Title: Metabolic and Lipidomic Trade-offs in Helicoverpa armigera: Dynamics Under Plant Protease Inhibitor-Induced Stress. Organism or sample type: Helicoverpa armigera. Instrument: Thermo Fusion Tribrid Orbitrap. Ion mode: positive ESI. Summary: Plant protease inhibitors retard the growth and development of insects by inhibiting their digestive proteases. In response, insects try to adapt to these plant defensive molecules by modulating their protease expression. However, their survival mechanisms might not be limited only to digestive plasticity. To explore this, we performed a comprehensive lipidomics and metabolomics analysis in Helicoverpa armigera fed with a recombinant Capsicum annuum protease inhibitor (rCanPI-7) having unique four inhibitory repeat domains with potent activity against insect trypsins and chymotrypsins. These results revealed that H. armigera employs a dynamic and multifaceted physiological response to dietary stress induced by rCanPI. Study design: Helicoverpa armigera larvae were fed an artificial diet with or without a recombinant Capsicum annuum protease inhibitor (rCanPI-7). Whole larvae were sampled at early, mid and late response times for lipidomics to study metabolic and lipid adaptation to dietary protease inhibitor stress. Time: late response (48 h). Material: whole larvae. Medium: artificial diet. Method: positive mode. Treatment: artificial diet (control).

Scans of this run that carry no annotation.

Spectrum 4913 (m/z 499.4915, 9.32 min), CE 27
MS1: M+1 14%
499.4880 999
226.9499 71
214.2149 61
158.9632 58
312.2957 58
256.2613 48
242.2461 41
243.2499 39
215.2190 39
270.2489 38

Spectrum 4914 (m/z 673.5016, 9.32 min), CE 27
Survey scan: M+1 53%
673.4965 999
184.0720 507
335.2169 184
119.0848 103
391.2429 65
120.0882 56
337.2330 37
121.0912 12
86.0959 12
133.0850 12

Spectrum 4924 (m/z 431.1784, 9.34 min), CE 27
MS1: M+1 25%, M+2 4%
431.1756 999
158.9630 67
90.9762 42
226.9500 34
165.0901 7
413.3745 6

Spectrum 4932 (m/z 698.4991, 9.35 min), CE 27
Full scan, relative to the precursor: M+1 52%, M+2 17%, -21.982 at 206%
119.0848 999
129.0536 37
135.0795 34
385.2924 30
653.4355 29
111.0434 22
91.0536 21

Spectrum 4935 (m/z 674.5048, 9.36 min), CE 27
184.0721 999
674.5001 943
185.0757 149
335.2174 85
336.2199 66
392.2465 42
119.0849 29
133.0850 21

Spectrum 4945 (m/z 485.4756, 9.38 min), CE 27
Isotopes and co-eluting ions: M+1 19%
485.4721 999
200.1995 105
312.2956 88
228.2304 82
284.2643 72
229.2341 63
201.2029 61
256.2616 56
257.2650 50
311.2923 46

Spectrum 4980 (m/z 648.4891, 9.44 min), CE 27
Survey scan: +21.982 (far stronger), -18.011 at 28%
648.4846 999
335.2169 68
392.2465 58
336.2202 50
391.2418 42
184.0720 24
337.2715 22
613.4792 15
179.1418 13
277.2146 13

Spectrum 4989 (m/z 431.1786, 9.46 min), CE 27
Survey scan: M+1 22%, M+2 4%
431.1757 999
158.9631 104
90.9762 86
226.9499 54
413.3766 6

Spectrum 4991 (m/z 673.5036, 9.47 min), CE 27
184.0721 999
673.4969 88
86.0960 21

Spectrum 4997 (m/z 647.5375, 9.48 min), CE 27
647.5341 999
335.2169 396
391.2428 277
184.0719 96
313.2716 28
335.1938 19
535.3569 17

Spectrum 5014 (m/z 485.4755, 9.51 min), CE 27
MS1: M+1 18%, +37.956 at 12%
485.4724 999
200.1995 93
312.2956 89
228.2306 76
201.2030 65
229.2343 64
284.2645 62
311.2916 50
283.2608 44
257.2654 42

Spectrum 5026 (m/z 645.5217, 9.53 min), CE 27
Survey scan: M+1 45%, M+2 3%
645.5175 999
314.2750 10
389.2271 9
333.2013 9
313.2719 8
592.4987 6
133.0849 6

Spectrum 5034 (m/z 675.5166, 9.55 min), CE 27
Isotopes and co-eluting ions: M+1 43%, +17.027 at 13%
675.5117 999
184.0721 449
185.0756 132
337.2325 110
186.0763 65
393.2585 59
75.0559 29
75.0586 12
86.0959 11

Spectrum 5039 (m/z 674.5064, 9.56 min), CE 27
184.0720 999
674.5001 174
185.0755 152
86.0960 22

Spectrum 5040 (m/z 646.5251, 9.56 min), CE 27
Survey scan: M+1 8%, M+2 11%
646.5207 999
333.2015 10
313.2725 10
406.2064 7
107.0121 6
375.8163 6
363.1050 6
172.0892 6
215.8021 5
507.2459 5

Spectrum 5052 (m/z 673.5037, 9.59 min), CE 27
184.0721 999
673.4967 140
86.0960 21

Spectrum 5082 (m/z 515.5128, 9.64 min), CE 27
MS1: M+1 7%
515.5098 999
257.2651 108
285.2675 95
258.2683 92
284.2646 72
256.2617 47
286.2703 46
259.2711 29
283.2612 24
286.2975 7

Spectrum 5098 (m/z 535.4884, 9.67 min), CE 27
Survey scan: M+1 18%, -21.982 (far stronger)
535.4852 999
256.2616 335
257.2650 323
285.2960 17
284.2925 15

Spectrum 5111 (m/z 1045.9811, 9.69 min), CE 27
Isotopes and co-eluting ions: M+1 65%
534.4820 999
256.2617 221

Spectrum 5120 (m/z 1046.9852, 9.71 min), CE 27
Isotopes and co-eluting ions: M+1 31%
534.4821 999
535.4854 972
256.2617 256
257.2654 87
535.4367 21

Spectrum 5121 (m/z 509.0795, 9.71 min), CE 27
230.2464 999
490.4579 937
124.8422 532
402.9888 505
78.8771 495
470.0444 461
347.8058 448
299.0964 400
406.3727 392

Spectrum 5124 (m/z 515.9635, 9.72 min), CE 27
257.2650 999
258.2682 875
285.2675 874
284.2645 643
286.2702 480
256.2617 460
259.2711 296
283.2610 208
276.2785 47
286.2965 39

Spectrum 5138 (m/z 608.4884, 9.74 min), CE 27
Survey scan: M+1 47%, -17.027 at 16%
517.3851 999
313.2714 581
461.3228 491
184.0720 396
163.1106 241
355.2817 221
219.1727 170
279.1570 136
223.0948 91
608.4876 60

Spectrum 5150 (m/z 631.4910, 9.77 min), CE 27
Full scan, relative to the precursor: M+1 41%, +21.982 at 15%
631.4862 999
349.2324 808
249.1444 193
206.1888 37
472.4481 36
277.2144 17

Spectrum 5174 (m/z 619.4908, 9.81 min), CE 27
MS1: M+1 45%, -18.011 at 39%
619.4860 999
335.2169 466
137.0588 148
235.1286 108
339.1883 61
325.2101 60
217.0154 49
337.2316 17
317.2060 17
349.2315 14

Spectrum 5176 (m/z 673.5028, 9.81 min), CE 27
184.0721 999
673.4971 157
335.2168 23

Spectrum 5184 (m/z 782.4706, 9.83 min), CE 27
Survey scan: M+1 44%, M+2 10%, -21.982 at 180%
184.0721 999
185.0756 194
782.4680 88
186.0764 72
86.0960 30

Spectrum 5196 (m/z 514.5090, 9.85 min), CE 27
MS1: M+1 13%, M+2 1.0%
514.5072 999
257.2652 120
284.2647 95
256.2619 72
285.2676 64
258.2684 60
283.2613 42
229.2342 28
312.2958 22
228.2308 21

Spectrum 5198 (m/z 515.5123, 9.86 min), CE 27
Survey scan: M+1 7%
515.5098 999
257.2651 94
258.2683 78
285.2676 75
284.2646 59
256.2617 44
286.2703 38
259.2710 30
229.2341 23
313.2986 20

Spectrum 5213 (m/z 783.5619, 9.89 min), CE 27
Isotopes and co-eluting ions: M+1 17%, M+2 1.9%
184.0721 999
185.0756 310
186.0763 203
86.0960 42
187.0798 26
124.9991 22

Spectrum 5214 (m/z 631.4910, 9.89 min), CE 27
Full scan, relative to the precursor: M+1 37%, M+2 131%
631.4863 999
349.2323 617
249.1443 121
293.2064 19
206.1888 18

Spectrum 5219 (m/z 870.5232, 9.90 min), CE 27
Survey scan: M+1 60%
619.4656 999
743.4575 471
802.5306 459
146.9808 336
597.4840 161
86.0960 100

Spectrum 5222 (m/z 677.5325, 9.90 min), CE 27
184.0722 999
185.0757 290
677.5269 144
186.0764 130
86.0960 26

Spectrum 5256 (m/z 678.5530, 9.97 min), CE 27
184.0721 999
185.0756 129
186.0764 121
86.0960 24

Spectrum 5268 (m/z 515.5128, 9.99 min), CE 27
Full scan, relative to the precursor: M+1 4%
515.5096 999
257.2649 87
258.2683 74
285.2674 73
284.2644 64
286.2703 41
256.2617 35
259.2708 25
313.2986 22
229.2341 21

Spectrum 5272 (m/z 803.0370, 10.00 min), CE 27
619.4655 999
184.0720 556
146.9808 550
743.4575 226
620.4687 221
597.4838 184
86.0960 165
744.4619 61
598.4872 35
465.2335 29

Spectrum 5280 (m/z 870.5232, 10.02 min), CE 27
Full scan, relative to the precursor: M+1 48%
619.4656 999
802.5308 484
743.4575 479
146.9808 316
597.4839 149
86.0955 123
465.2332 25
184.0714 22

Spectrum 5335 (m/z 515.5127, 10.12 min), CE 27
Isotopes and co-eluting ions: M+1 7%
515.5095 999
257.2651 94
285.2675 86
258.2684 77
284.2645 63
256.2616 41
286.2703 34
259.2711 30
283.2614 22
229.2337 16

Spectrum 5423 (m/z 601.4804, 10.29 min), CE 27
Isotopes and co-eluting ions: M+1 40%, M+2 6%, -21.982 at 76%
601.4759 999
319.2221 113
394.3648 13
321.2380 11
471.3949 9
583.4453 8
149.0734 7
566.4834 7
95.0851 7
345.2015 6

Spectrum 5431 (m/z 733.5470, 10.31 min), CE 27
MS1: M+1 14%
184.0720 999
185.0755 354
186.0763 262
86.0959 40
187.0798 37
621.4799 34
733.5493 25

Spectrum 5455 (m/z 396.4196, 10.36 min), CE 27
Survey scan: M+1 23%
396.4173 999
228.2307 16

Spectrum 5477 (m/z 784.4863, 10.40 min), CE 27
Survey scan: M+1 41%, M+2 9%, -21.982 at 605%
184.0721 999
784.4816 545
504.2428 70
599.4994 70
185.0755 64
439.2191 52
167.9786 38
325.2092 34
86.0960 29
186.0762 29

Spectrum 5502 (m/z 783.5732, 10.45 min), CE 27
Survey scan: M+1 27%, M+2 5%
184.0728 999
185.0751 127
86.0963 37
124.9997 24

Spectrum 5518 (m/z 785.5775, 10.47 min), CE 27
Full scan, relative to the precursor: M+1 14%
184.0725 999
185.0755 342
186.0765 246
86.0961 36
187.0798 29
785.5731 22
124.9992 21

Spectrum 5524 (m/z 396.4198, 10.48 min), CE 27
396.4171 999
228.2306 12

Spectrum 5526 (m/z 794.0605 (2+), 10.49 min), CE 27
184.0721 999
621.4815 274
804.5465 204
745.4734 171
146.9809 109
622.4848 97
782.5650 92
805.5499 86
746.4766 65
86.0960 56

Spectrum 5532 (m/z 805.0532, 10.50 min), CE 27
621.4817 999
146.9809 613
745.4736 258
622.4850 232
599.4999 211
86.0960 157
746.4771 68
465.2349 53
600.5035 46
184.0722 25

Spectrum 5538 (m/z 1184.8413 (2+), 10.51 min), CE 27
184.0721 999
804.5461 356
621.4811 295
745.4730 219
782.5647 190
805.5496 129
146.9808 107
86.0960 83
622.4845 81
746.4766 77

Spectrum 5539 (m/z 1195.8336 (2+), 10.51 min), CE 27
804.5462 999
621.4813 892
745.4731 639
805.5494 326
146.9809 259
622.4848 221
746.4775 181
86.0960 99
599.4994 84
806.5535 32

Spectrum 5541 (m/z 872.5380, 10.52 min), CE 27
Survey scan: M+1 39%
621.4814 999
804.5463 547
745.4732 500
146.9809 352
599.4996 154
86.0960 85
465.2346 30
184.0721 22

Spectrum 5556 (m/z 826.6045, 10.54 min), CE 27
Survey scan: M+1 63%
184.0721 999
782.5640 79
86.0960 21

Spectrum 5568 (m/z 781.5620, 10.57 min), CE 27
184.0721 999
185.0756 42
86.0960 35

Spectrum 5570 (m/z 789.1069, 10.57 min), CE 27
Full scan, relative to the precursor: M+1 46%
184.0721 999
603.5216 125
185.0754 122
186.0762 99
86.0958 50
575.5007 49
187.0798 47
602.5197 44
604.5251 30
576.5043 24

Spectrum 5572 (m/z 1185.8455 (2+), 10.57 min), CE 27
184.0720 999
804.5457 260
621.4811 230
805.5493 224
622.4844 171
745.4728 164
746.4767 156
783.5671 128
146.9808 112
782.5649 112

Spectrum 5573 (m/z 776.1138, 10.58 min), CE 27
184.0720 999
590.5188 100
185.0758 98
86.0959 49
575.5025 46
407.8528 39
591.5197 35
601.5201 34
79.9783 30
180.2078 29

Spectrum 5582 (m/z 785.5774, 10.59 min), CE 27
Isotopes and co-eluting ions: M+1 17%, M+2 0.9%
184.0724 999
185.0754 346
186.0764 248
86.0961 39
187.0798 28
124.9992 21
785.5735 21

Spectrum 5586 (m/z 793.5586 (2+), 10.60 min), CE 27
184.0721 999
621.4814 320
804.5464 254
745.4732 194
782.5646 115
146.9809 112
86.0960 62
805.5500 50
622.4847 48
599.4995 47

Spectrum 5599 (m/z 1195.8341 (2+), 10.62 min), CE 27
804.5463 999
621.4813 819
745.4730 613
805.5496 332
146.9809 240
622.4846 230
746.4765 201
86.0960 110
599.4988 92
173.4980 42

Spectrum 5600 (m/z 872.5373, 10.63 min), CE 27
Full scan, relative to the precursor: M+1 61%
621.4811 999
804.5460 526
745.4731 487
146.9808 373
599.4987 149
86.0960 110
465.2352 35
575.5005 33
184.0718 25

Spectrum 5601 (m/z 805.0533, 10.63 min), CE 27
621.4815 999
146.9809 626
745.4733 261
622.4849 231
599.4997 197
86.0960 155
746.4769 70
465.2347 51
600.5032 45

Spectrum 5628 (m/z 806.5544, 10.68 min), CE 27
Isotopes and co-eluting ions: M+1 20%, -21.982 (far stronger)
184.0721 999
623.4879 766
146.9808 521
747.4797 246
622.4844 235
86.0960 174
601.5059 168
806.5532 167
621.4809 96
600.5026 46

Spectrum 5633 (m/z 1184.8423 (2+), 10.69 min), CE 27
184.0721 999
804.5461 372
621.4811 300
745.4728 239
782.5649 179
805.5499 143
146.9809 106
622.4844 85
746.4764 81
783.5674 80

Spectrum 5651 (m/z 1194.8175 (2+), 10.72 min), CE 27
563.2238 999
729.2858 932
731.4105 747
675.3483 661
619.2859 578
785.3482 430
787.4730 204
841.4102 191
843.5351 172
899.5969 159

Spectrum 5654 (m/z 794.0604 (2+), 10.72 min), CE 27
184.0721 999
621.4812 261
804.5461 198
745.4733 157
146.9808 112
622.4846 96
782.5645 92
805.5493 82
746.4761 65
604.5342 58

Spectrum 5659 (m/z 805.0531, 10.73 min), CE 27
621.4816 999
146.9809 593
745.4734 253
622.4848 227
599.4998 199
86.0960 153
746.4769 70
465.2347 49
600.5035 43

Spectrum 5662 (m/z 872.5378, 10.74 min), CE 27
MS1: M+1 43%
621.4813 999
804.5462 535
745.4728 507
146.9808 353
599.4994 155
86.0960 123
575.4990 31
184.0719 26
465.2348 25

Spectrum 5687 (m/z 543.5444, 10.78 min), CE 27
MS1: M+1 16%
543.5409 999
257.2651 79
313.2986 65
258.2682 60
312.2957 44
256.2616 39
314.3014 35
285.2959 34
286.2992 33
285.2678 26

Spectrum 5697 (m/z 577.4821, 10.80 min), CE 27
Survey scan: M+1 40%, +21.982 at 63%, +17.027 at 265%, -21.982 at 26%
577.4758 999
277.2142 705
95.0850 421
125.0953 380
97.1007 330
81.0695 310
189.1109 307
161.1314 281
265.2508 274
109.1006 250

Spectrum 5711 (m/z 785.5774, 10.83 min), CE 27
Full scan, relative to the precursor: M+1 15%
184.0722 999
185.0756 327
186.0764 220
86.0960 38
187.0798 27
785.5767 22
124.9991 22

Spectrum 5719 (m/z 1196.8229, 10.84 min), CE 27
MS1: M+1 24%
564.2270 999
563.2234 781
676.3509 547
620.2889 538
565.2305 516
732.4137 495
733.4171 395
677.3547 341
730.2888 332
621.2925 329

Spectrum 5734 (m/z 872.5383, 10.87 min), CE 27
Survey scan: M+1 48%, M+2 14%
621.4811 999
804.5458 498
745.4733 430
146.9809 307
599.5001 173
86.0959 88
184.0720 86
575.4995 53
621.4221 34
406.9382 27

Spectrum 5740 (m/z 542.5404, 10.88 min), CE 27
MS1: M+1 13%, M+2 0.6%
542.5384 999
257.2652 106
312.2958 81
256.2619 71
313.2989 64
258.2683 48
285.2962 34
311.2925 32
284.2646 25
286.2996 20

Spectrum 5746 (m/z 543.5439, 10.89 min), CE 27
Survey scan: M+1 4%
543.5410 999
257.2650 83
313.2986 67
258.2683 64
312.2955 51
256.2617 41
314.3015 36
285.2959 24
286.2993 24
285.2677 23

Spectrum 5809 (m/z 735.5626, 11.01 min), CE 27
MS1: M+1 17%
184.0721 999
185.0755 338
186.0763 248
86.0960 34
187.0798 30
735.5583 21

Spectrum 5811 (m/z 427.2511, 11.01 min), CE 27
427.2483 999
228.9998 491
281.0669 233
297.0616 227
265.0722 196
214.9843 131
279.0877 123
213.0050 122
295.0824 102
197.0102 82

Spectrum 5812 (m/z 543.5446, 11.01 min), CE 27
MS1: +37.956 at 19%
543.5407 999
257.2649 98
313.2986 81
258.2682 71
312.2953 50
314.3007 42
256.2615 41
285.2958 24
259.2709 19
286.2990 18

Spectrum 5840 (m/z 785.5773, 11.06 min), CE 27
184.0723 999
185.0754 139
86.0960 31

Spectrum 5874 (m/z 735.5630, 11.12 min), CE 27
184.0721 999
185.0756 304
186.0764 221
86.0960 33
187.0798 29
735.5549 22

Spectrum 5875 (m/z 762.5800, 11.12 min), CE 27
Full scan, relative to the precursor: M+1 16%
184.0721 999
186.0763 437
185.0756 428
187.0798 101
577.5150 68
86.0960 38
762.5744 26
124.9991 22
188.0809 21

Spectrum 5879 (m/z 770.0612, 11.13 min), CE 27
184.0720 999
597.4813 82
628.5337 78
146.9808 71
86.0959 45
721.4726 31
598.4853 29
185.0756 26
575.4988 21

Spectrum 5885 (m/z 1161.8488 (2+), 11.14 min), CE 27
184.0720 999
780.5460 248
597.4806 144
721.4737 134
806.5615 131
758.5652 126
623.4965 97
146.9808 92
747.4865 80
781.5497 78

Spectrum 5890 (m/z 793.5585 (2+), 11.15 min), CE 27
146.9808 999
623.4966 979
597.4813 967
780.5463 791
806.5616 732
747.4882 675
721.4730 663
604.5341 308
86.0960 305
575.4989 226

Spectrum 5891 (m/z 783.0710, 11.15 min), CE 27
184.0722 999
86.0960 37
185.0754 24

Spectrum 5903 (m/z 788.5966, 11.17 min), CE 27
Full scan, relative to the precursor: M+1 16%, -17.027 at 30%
184.0721 999
603.5305 671
185.0756 414
186.0764 414
187.0798 87
86.0960 39
95.0850 36
788.5909 28
81.0695 27
263.2349 25

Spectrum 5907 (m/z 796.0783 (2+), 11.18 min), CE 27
184.0720 999
623.4968 245
806.5615 200
747.4886 161
146.9808 121
624.4999 93
807.5649 92
784.5800 90
748.4918 59
86.0960 55

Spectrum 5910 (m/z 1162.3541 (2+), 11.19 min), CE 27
184.0720 999
780.5456 189
781.5494 141
597.4807 119
146.9809 119
721.4726 105
806.5618 95
758.5648 90
623.4970 85
807.5639 77

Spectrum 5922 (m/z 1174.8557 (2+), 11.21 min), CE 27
184.0720 999
806.5613 221
623.4968 158
747.4886 138
780.5461 136
784.5795 131
146.9808 105
807.5649 81
597.4814 72
86.0959 69

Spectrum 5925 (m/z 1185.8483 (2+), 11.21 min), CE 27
806.5616 999
623.4969 761
747.4887 620
780.5460 483
597.4819 354
146.9809 345
721.4729 335
807.5651 297
624.5009 201
748.4929 180

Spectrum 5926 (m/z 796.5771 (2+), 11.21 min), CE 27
184.0721 999
623.4970 165
807.5652 154
624.5001 147
806.5618 117
146.9808 114
748.4921 107
747.4885 97
185.0756 76
785.5831 69

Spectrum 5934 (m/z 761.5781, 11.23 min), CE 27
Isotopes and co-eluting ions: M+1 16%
184.0722 999
185.0756 342
186.0764 262
86.0960 34
187.0798 31
761.5739 25

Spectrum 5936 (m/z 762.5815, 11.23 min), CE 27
184.0720 999
186.0763 450
185.0756 434
187.0798 103
577.5148 63
86.0960 43
762.5772 33

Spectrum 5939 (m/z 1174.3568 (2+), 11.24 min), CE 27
184.0720 999
806.5612 312
623.4959 181
747.4880 174
780.5458 167
784.5792 144
146.9808 118
597.4814 105
758.5651 90
721.4728 86

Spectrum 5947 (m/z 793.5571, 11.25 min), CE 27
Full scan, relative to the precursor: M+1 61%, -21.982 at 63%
146.9808 999
597.4814 666
623.4968 650
721.4744 255
86.0960 241
747.4891 190
780.5474 177
575.4992 173
601.5145 149
624.5018 121

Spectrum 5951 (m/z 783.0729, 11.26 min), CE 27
184.0722 999
86.0960 39
146.9809 25
185.0755 24

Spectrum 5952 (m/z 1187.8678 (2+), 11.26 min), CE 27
184.0721 999
806.5620 353
623.4970 260
747.4886 207
784.5803 190
807.5656 140
146.9809 116
624.5004 84
748.4929 84
785.5826 72

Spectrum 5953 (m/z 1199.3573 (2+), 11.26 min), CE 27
806.5613 999
623.4967 820
807.5649 759
747.4885 623
624.5003 457
748.4920 435
146.9809 395
173.5023 164
808.5681 150
86.0959 149

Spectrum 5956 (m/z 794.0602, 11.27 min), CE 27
146.9808 999
623.4969 562
597.4813 538
86.0960 205
747.4880 198
598.4843 194
624.5001 193
721.4729 178
184.0721 158
780.5455 152

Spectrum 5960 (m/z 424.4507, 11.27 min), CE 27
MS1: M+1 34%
424.4481 999
256.2616 5

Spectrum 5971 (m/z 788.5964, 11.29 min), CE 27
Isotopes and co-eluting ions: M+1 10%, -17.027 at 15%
184.0721 999
603.5306 485
186.0764 404
185.0756 401
187.0798 91
86.0960 43
788.5928 30
95.0851 27
124.9991 23
81.0695 20

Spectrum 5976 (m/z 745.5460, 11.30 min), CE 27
184.0721 999
604.5252 39
86.0960 26

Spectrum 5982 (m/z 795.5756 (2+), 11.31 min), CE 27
184.0721 999
623.4969 283
806.5619 256
747.4887 189
146.9808 125
784.5801 114
86.0960 66
606.5497 59
601.5157 54
807.5655 52

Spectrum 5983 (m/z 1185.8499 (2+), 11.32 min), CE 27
806.5613 999
623.4966 834
747.4884 643
780.5461 530
146.9808 448
807.5652 366
597.4808 337
721.4732 308
624.5001 228
781.5491 218

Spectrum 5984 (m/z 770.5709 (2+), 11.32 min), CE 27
184.0720 999
770.5692 85
781.5498 31
86.0959 29
598.4841 29
629.5375 26
146.9808 26
597.4802 25
711.5081 25
780.5465 21

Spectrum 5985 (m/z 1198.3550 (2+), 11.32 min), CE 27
806.5615 999
747.4883 588
623.4963 539
146.9809 207
807.5641 200
173.5022 116
601.5137 106
86.0960 92
624.4985 87
748.4916 84

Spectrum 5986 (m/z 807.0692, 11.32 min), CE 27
623.4971 999
146.9809 658
747.4890 294
601.5153 227
624.5004 217
86.0960 160
748.4924 69
602.5184 49
465.2346 27
467.2501 24

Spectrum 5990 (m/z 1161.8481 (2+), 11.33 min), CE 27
184.0720 999
780.5455 239
806.5615 141
721.4732 137
758.5638 131
597.4813 129
146.9808 115
747.4904 95
623.4964 84
784.5801 84

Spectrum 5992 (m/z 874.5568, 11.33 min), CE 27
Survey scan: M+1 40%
623.4969 999
806.5616 674
747.4886 579
146.9808 469
601.5151 195
86.0960 117
577.5146 31
575.5006 30
148.8423 22
83.0534 20

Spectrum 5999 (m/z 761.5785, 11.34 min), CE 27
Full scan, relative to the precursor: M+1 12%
184.0721 999
185.0756 336
186.0764 257
86.0960 39
187.0798 34
761.5732 30

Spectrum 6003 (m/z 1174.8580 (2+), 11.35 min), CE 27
184.0721 999
806.5616 265
623.4967 163
747.4891 148
780.5462 133
784.5793 128
146.9808 105
807.5648 91
597.4813 89
86.0960 87

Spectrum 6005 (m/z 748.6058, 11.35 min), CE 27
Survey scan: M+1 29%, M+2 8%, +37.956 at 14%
184.0721 999
185.0755 150
86.0960 26
164.0073 21

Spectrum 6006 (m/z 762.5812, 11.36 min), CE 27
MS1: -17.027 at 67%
184.0720 999
186.0764 423
185.0756 422
187.0798 102
577.5150 77
86.0960 42
762.5809 27

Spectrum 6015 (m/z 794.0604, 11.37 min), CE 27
146.9808 999
623.4968 576
597.4814 524
86.0960 250
219.1727 247
184.0720 230
721.4727 228
605.5461 214
624.4995 201
747.4877 196

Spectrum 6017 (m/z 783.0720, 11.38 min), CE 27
184.0721 999
86.0960 39
185.0754 26
146.9809 25
124.9991 20

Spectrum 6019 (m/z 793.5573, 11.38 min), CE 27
146.9808 999
623.4971 697
597.4813 680
219.1728 405
86.0960 260
721.4734 225
747.4878 189
780.5466 185
220.1762 166
601.5152 163

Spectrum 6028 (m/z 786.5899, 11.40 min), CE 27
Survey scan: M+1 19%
184.0723 999
185.0755 243
186.0763 90
86.0960 33
786.5867 21
124.9991 20

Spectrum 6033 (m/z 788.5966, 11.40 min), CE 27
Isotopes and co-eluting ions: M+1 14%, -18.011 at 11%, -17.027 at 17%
184.0721 999
603.5305 444
185.0756 383
186.0763 356
187.0797 88
86.0960 45
788.5900 29
95.0850 27
109.1006 20

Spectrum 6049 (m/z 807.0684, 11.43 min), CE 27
623.4968 999
146.9808 680
747.4886 302
601.5151 242
624.5002 223
86.0960 169
748.4924 79
602.5181 47
465.2346 28
467.2498 26

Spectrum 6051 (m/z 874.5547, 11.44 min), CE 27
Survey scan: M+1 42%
623.4963 999
806.5613 604
747.4882 555
146.9807 373
601.5143 229
86.0960 116
575.4992 64
577.5146 49
184.0721 29
806.6488 23
